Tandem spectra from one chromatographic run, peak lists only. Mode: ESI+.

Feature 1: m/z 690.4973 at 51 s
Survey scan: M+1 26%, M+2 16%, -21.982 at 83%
m/z = 274.2721
Relative = 999

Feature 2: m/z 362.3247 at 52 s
m/z = 362.3229; 344.3177; 319.3005; 301.2988; 257.2671; 256.2628; 241.1155; 212.2399; 163.0749; 109.1027; 102.0928; 88.0814; 71.0888; 70.0676; 57.0742
Relative = 613; 95; 347; 39; 314; 999; 39; 26; 26; 26; 52; 65; 39; 39; 39

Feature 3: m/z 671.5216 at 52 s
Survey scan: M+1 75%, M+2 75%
m/z = 611.2188; 598.2015; 540.1961; 510.1752; 507.1105; 486.4646; 478.2120; 438.2318; 436.1779; 435.1542; 426.3174; 398.3063; 394.2111; 327.2059; 318.3018; 294.1460; 277.1146; 276.2684; 275.2883; 274.2773; 249.1103; 247.1469; 219.1473; 177.1181; 147.0803; 139.0816; 88.0431; 72.0852
Relative = 75; 75; 75; 64; 64; 64; 64; 64; 75; 64; 64; 75; 75; 75; 150; 226; 75; 75; 75; 999; 75; 150; 75; 150; 75; 64; 64; 75

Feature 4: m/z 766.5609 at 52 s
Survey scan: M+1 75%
m/z = 748.2128; 706.2512; 605.5343; 582.2075; 572.2377; 570.2762; 567.1830; 564.1984; 564.0448; 562.2907; 550.2630; 549.2778; 545.0834; 535.2950; 528.1888; 524.5714; 521.4412; 521.1524; 520.3283; 467.3984; 461.2787; 458.2354; 409.2481; 387.2722; 275.2836; 274.2750; 274.1168; 215.1446
Relative = 48; 48; 48; 48; 41; 41; 41; 41; 41; 41; 41; 41; 41; 41; 41; 41; 48; 41; 41; 48; 48; 48; 95; 48; 95; 999; 48; 48

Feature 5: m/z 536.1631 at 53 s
m/z = 508.2694; 415.0279; 281.0538; 147.0683
Relative = 260; 334; 999; 342

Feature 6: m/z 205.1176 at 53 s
m/z = 104.0745; 84.0481; 74.0636; 58.0701; 57.0392; 56.0544; 44.0532
Relative = 186; 89; 999; 57; 79; 355; 199

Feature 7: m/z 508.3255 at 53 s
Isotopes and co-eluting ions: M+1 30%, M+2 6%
m/z = 508.3200; 464.3319; 446.3292; 110.0986
Relative = 999; 55; 7; 8

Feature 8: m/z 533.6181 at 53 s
m/z = 508.3232; 503.2508; 464.3228; 461.2363
Relative = 999; 26; 78; 26

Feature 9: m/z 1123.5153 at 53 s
m/z = 591.2412; 590.2473; 589.2440; 540.2352; 535.3730; 535.2689; 533.2291; 294.1507; 281.0491
Relative = 54; 36; 252; 36; 36; 999; 36; 36; 36

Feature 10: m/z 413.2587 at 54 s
m/z = 314.1636; 300.1996; 286.1821; 211.1501; 201.0895; 197.1337; 183.0772; 157.1345; 155.0837; 109.1012; 86.0985; 72.0804; 70.0653; 44.0523
Relative = 28; 28; 79; 28; 195; 28; 310; 28; 46; 28; 999; 46; 37; 37

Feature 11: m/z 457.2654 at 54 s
m/z = 439.2295; 274.2726; 251.1349; 247.0938; 245.0988; 243.1666; 239.9930; 237.1301; 231.1440; 229.1549; 226.1399; 221.0883; 215.1445; 213.0965; 211.1051; 205.0303; 201.0835; 199.1096; 198.1511; 197.1198; 183.1494; 171.1160; 167.0721; 144.0657; 136.0768; 120.0839; 109.1070; 86.0985
Relative = 106; 266; 53; 53; 53; 53; 53; 53; 53; 106; 53; 106; 53; 53; 53; 53; 106; 53; 106; 53; 53; 53; 53; 106; 106; 159; 106; 999

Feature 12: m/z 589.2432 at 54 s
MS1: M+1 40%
m/z = 589.2406; 545.2474
Relative = 999; 11

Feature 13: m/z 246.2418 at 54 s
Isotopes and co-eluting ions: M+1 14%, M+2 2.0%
m/z = 231.0712; 228.2367; 226.2603; 202.2248; 106.0911; 102.0941; 88.0800; 85.1038; 71.0900; 70.0688; 68.0543; 62.0655; 60.0517; 57.0742; 44.0513; 43.0590; 41.0434
Relative = 39; 465; 26; 52; 647; 290; 999; 65; 75; 429; 39; 39; 65; 166; 52; 162; 65

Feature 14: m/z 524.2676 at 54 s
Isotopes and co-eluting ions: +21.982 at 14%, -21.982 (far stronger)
m/z = 524.2620; 506.2497; 478.1840; 471.1728; 419.2322; 395.2214; 387.2940; 381.1596; 357.3538; 354.1335; 347.1393; 340.1320; 336.1320; 327.7574; 327.1980; 324.1776; 313.2549; 288.1083; 286.1867; 270.2425; 239.9906; 202.1289; 183.0771; 177.0974; 173.1402; 121.1008; 104.0529; 86.1024
Relative = 999; 73; 18; 18; 18; 36; 18; 18; 16; 16; 16; 16; 18; 16; 16; 36; 18; 18; 36; 18; 36; 36; 18; 18; 18; 18; 18; 36

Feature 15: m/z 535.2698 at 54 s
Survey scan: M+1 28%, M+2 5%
m/z = 535.2653; 507.2652
Relative = 999; 7

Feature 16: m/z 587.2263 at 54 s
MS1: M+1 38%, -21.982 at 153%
m/z = 587.2225; 535.2621
Relative = 26; 999

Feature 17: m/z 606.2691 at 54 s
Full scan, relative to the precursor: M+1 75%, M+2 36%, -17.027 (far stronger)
m/z = 587.2259; 571.2158; 566.2425; 564.2646; 562.2402; 551.2783; 550.2427; 549.2346; 546.1990; 534.2644; 523.2167; 522.2465; 521.2418; 511.2069; 507.2398; 499.2077; 494.2186; 465.2617; 415.2452; 406.2258; 338.1910; 310.8866; 213.9320; 203.1411; 191.1170; 177.1123; 132.0126; 89.0639
Relative = 999; 210; 105; 105; 105; 105; 372; 262; 105; 262; 52; 52; 52; 52; 52; 52; 52; 52; 52; 52; 52; 52; 52; 105; 52; 105; 105; 52

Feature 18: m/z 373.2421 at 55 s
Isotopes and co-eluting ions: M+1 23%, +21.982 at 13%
m/z = 233.0963; 229.1292; 228.1178; 226.1039; 218.0065; 201.1232; 200.1380; 198.1529; 190.0965; 189.1232; 185.1248; 171.1140; 157.1326; 146.1086; 143.1176; 139.0433; 136.0767; 130.0469; 128.0165; 114.0932; 107.0558; 86.0985; 79.0562; 72.0839; 69.0701; 57.0593; 44.0504; 43.0221
Relative = 39; 39; 39; 39; 77; 39; 77; 39; 39; 268; 116; 77; 548; 39; 77; 39; 39; 39; 39; 39; 39; 999; 39; 391; 39; 39; 39; 39

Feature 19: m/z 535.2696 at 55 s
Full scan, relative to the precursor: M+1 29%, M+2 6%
m/z = 535.2621; 507.2620
Relative = 999; 6

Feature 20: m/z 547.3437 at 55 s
m/z = 535.2621
Relative = 999

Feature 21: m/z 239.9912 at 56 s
m/z = 225.0401; 207.0291; 158.0570; 154.1191; 138.0211; 130.0694; 125.0605; 121.0482; 117.0921; 113.1091; 109.0424; 107.0558; 103.0547; 100.0639; 98.0096; 96.0495; 93.0490; 89.0626; 87.0490; 85.0883; 83.0256; 79.0562; 73.0343; 61.0127; 59.0508; 45.0360; 43.0304; 42.0442
Relative = 333; 999; 333; 285; 285; 999; 333; 285; 285; 285; 285; 333; 285; 333; 285; 333; 285; 285; 285; 285; 285; 285; 666; 333; 999; 666; 333; 285

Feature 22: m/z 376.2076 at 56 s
m/z = 358.1352; 255.1255; 254.1008; 251.0479; 249.1433; 247.1687; 245.0567; 244.1183; 243.1335; 239.1141; 237.0758; 236.0708; 234.9838; 234.0198; 232.0441; 229.1292; 218.0148; 159.1205; 157.0445; 144.0673; 134.0922; 127.0389; 126.0210; 121.0250; 120.0622; 116.0755; 86.0971; 74.0623
Relative = 81; 81; 81; 244; 70; 70; 70; 163; 70; 70; 81; 70; 70; 70; 70; 81; 81; 163; 81; 81; 81; 81; 81; 81; 81; 81; 999; 163

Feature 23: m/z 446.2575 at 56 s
m/z = 428.3126; 428.1875; 410.2404; 402.2335; 346.1738; 342.0161; 283.1731; 267.0111; 255.8735; 250.0647; 248.0931; 241.1938; 239.1902; 238.1524; 219.1242; 197.1335; 196.0773; 175.0946; 173.0791; 157.0850; 153.0602; 133.0674; 131.0714; 113.0553; 103.0761; 89.0639; 87.0477; 86.0932
Relative = 333; 333; 333; 333; 333; 666; 666; 333; 285; 285; 285; 285; 285; 285; 666; 333; 333; 999; 666; 333; 333; 333; 333; 333; 333; 666; 666; 333

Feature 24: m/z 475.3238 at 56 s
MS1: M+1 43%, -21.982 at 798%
m/z = 475.3242; 457.2487; 446.3674; 391.0002; 386.2216; 385.1039; 374.1386; 373.2286; 373.0331; 371.2250; 367.0429; 357.1917; 350.8513; 341.0526; 337.0394; 322.1919; 317.1418; 311.1567; 249.1544; 229.1186; 211.1070; 161.0978; 147.0801; 145.0980; 144.0673; 139.1129; 111.0472; 87.0529
Relative = 999; 30; 30; 26; 26; 30; 26; 26; 26; 26; 26; 26; 26; 26; 26; 26; 26; 30; 60; 60; 30; 30; 30; 26; 26; 26; 30; 26

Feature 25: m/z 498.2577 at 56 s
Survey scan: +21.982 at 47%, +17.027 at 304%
m/z = 498.2505; 475.3089; 475.1588; 453.3507; 435.3414; 373.2014; 361.2774; 346.1712; 336.2298; 329.9821; 327.1928; 326.2911; 320.2098; 314.2081; 283.1707; 269.2224; 262.1084; 245.2394; 234.1273; 211.1458; 205.1207; 203.1471; 177.1048; 134.0874; 133.0966; 103.0405; 101.0588; 87.0451
Relative = 250; 999; 250; 999; 500; 250; 250; 214; 214; 214; 214; 214; 214; 214; 250; 250; 250; 500; 250; 500; 250; 250; 500; 250; 250; 250; 250; 500

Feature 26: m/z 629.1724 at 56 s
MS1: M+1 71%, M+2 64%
m/z = 612.4555; 612.1912; 611.1868; 584.2296; 569.2224; 550.2625; 549.2377; 547.2274; 531.1830; 521.2000; 498.0967; 494.2185; 491.2022; 490.3679; 484.1887; 480.2388; 477.3023; 476.2131; 472.8427; 465.2282; 463.0334; 453.3627; 427.1733; 415.2508; 409.1852; 358.0607; 296.1132; 134.0727
Relative = 165; 165; 165; 165; 165; 330; 999; 165; 165; 165; 142; 142; 165; 142; 142; 142; 142; 165; 142; 142; 142; 330; 165; 330; 165; 165; 165; 165

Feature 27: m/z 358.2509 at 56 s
m/z = 341.0786; 254.1904; 205.0704; 192.0331; 175.0983; 149.0637; 137.0686; 135.1014; 134.1020; 133.0869; 130.0629; 127.0358; 109.1025; 108.0804; 107.0471; 105.0688; 103.0819; 100.0779; 89.0639; 87.0529; 86.0984; 84.0428; 73.0692; 72.0791; 69.0701; 59.0519; 46.0679; 45.0360
Relative = 666; 666; 666; 666; 666; 333; 333; 333; 333; 666; 333; 666; 333; 333; 333; 333; 333; 333; 666; 666; 666; 333; 333; 333; 333; 666; 999; 666

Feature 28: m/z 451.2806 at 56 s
m/z = 398.1433; 362.3172; 362.2102; 353.1319; 326.2708; 300.2992; 298.2741; 280.2719; 272.0960; 268.0500; 258.1647; 256.2558; 237.0434; 220.1134; 205.0784; 201.0973; 196.1010; 191.1053; 189.0922; 183.0466; 173.0607; 149.0688; 129.0281; 126.0210; 120.0807; 109.1040; 105.0702; 86.0984
Relative = 333; 333; 333; 333; 333; 333; 333; 333; 333; 333; 285; 285; 333; 333; 333; 333; 333; 333; 666; 999; 333; 333; 333; 333; 666; 333; 333; 333

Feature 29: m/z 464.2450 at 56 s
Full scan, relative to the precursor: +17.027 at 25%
m/z = 451.2079; 446.2546; 402.1405; 375.1967; 343.0096; 341.9512; 341.0137; 329.1989; 316.1566; 278.1445; 273.1843; 269.1717; 262.1220; 234.1273; 228.1369; 223.0545; 218.0169; 217.0945; 200.1419; 175.0853; 171.1397; 149.0276; 147.0614; 137.0455; 126.0210; 120.0807; 86.0932; 71.0888
Relative = 200; 200; 200; 200; 799; 200; 599; 200; 200; 171; 171; 171; 400; 599; 400; 200; 200; 200; 599; 200; 999; 200; 200; 200; 200; 599; 599; 400

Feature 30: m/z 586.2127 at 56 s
m/z = 570.6885; 570.2018; 569.4034; 569.2258; 568.2304; 553.2398; 542.2061; 515.1765; 511.2100; 506.2591; 498.1783; 489.3073; 482.1685; 480.2142; 478.1378; 373.2232; 283.1802; 266.0109; 233.1564; 178.1293; 177.1086; 157.0304; 154.0424; 152.1090; 147.0750; 134.0857; 87.0516; 46.0689
Relative = 500; 500; 500; 500; 500; 500; 500; 500; 999; 500; 500; 500; 500; 500; 500; 500; 500; 500; 999; 500; 500; 428; 428; 428; 428; 500; 500; 500

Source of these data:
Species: Haliotis discus hannai
Instrument: ABI Sciex 5600 TripleTOF
Study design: Juvenile Pacific abalone were acclimated at 10 °C or 30 °C for 62 days, then exposed to acute 31 °C heat stress. Hepatopancreas metabolomes were compared before and after heat exposure to study metabolic adaptation to heat.
Material: hepatopancreas
Method: positive ion mode, HILIC
Treatment: 31 °C acute heat for 3 hours
Acclimation: 30 °C for 62 days
Run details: heat exposure: group H exposure to 31°C for 3hours
Title: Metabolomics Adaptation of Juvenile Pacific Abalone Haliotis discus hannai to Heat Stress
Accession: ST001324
